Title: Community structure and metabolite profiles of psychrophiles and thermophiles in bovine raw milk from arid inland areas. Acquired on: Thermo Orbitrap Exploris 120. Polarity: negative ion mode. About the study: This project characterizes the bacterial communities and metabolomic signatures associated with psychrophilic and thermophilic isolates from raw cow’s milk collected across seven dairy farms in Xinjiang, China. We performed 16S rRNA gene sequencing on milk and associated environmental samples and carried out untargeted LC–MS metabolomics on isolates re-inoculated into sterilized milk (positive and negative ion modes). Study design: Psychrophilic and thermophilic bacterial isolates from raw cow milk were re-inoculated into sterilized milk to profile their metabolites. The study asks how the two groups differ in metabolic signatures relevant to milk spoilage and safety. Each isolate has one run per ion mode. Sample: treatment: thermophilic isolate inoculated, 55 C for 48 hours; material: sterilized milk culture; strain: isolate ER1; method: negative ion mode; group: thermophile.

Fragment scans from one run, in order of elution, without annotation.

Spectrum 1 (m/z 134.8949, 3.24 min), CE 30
m/e|Relative intensity
134.895|999
74.428|90
52.595|89

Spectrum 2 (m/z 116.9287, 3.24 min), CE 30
m/e|Relative intensity
116.929|999
73.030|22
99.926|17

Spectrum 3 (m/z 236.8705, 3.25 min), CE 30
m/e|Relative intensity
236.871|999
55.987|534
55.100|478
106.133|450
57.452|417
50.309|396

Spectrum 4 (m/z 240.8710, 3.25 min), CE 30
m/e|Relative intensity
240.870|999
234.984|182
54.066|151
64.582|150
129.759|144
83.820|135

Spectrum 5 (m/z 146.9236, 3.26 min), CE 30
m/e|Relative intensity
118.967|999
44.998|773
102.934|645
98.928|270

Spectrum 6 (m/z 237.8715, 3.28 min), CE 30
m/e|Relative intensity
237.872|999
112.684|258
72.200|251
51.867|249
197.525|229
149.268|214

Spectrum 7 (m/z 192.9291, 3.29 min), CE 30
m/e|Relative intensity
174.902|999
45.031|341
164.212|332

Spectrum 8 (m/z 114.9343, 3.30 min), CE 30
m/e|Relative intensity
114.934|999
56.707|157

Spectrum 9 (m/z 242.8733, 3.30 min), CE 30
m/e|Relative intensity
242.875|999
59.944|550
69.460|491
161.301|486
50.219|478
59.712|468

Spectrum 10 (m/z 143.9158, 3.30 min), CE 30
m/e|Relative intensity
99.926|999
143.916|245
68.652|61
51.322|59
55.641|51

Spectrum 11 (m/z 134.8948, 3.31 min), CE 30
m/e|Relative intensity
134.895|999
127.104|14

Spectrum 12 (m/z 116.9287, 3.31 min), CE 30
m/e|Relative intensity
116.929|999
73.030|23
99.926|21

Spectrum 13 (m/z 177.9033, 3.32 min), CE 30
m/e|Relative intensity
177.903|999
63.119|653
64.031|619
99.899|611
86.655|567
168.469|552
58.572|549
98.189|548
59.789|547

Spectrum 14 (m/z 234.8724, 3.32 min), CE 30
m/e|Relative intensity
234.873|999
126.854|253
147.108|245
106.043|242

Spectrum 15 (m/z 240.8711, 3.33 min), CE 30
m/e|Relative intensity
240.871|999
81.036|319
74.970|301
90.882|270
194.129|254

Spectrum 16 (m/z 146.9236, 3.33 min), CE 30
m/e|Relative intensity
118.967|999
44.998|717
102.934|535
90.012|262

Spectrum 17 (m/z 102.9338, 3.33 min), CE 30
m/e|Relative intensity
59.014|999
87.898|513
56.965|512
45.790|480
69.436|466
62.224|463
63.174|422

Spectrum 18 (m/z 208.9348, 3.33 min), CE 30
m/e|Relative intensity
70.087|999
53.957|859
160.007|848
75.036|821
46.928|768
133.893|768
77.026|739
64.007|738
201.106|720
99.131|719
102.120|705
120.985|691
106.038|685
105.964|679
130.964|665
204.223|661
83.978|650
63.947|647
118.881|638
52.964|622
72.987|599
72.996|591

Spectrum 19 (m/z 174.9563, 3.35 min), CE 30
m/e|Relative intensity
146.961|999
44.998|194
118.967|83
174.956|77
130.059|25
112.049|25

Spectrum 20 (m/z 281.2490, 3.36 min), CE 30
m/e|Relative intensity
281.247|999
165.893|225
54.448|208
79.336|188
98.945|186

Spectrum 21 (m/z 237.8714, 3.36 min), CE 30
m/e|Relative intensity
237.872|999
50.467|275
198.619|252
101.119|250
56.604|248
64.785|242
54.241|238
73.597|220

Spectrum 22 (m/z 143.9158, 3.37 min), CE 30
m/e|Relative intensity
99.926|999
143.915|273

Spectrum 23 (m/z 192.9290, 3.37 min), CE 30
m/e|Relative intensity
174.901|999
86.353|374
43.697|362

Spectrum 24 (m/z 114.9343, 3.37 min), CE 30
m/e|Relative intensity
114.934|999
89.904|146
68.550|125

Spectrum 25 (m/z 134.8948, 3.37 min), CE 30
m/e|Relative intensity
134.895|999
70.037|16
61.057|14

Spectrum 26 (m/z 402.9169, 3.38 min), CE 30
m/e|Relative intensity
158.979|999
360.741|978
54.478|896
218.318|884
174.958|827
52.122|803
54.639|777
177.270|767
52.411|762
59.174|759

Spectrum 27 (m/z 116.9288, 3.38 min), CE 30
m/e|Relative intensity
116.929|999
73.030|22
99.926|22

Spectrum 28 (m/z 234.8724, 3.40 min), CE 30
m/e|Relative intensity
234.874|999
168.820|348
55.952|322
69.368|313

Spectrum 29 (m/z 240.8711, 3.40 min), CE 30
m/e|Relative intensity
240.871|999
75.929|205
140.737|190
122.614|188
59.408|187
55.333|180

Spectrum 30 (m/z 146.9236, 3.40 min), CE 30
m/e|Relative intensity
118.967|999
102.934|692
44.998|402
42.955|244
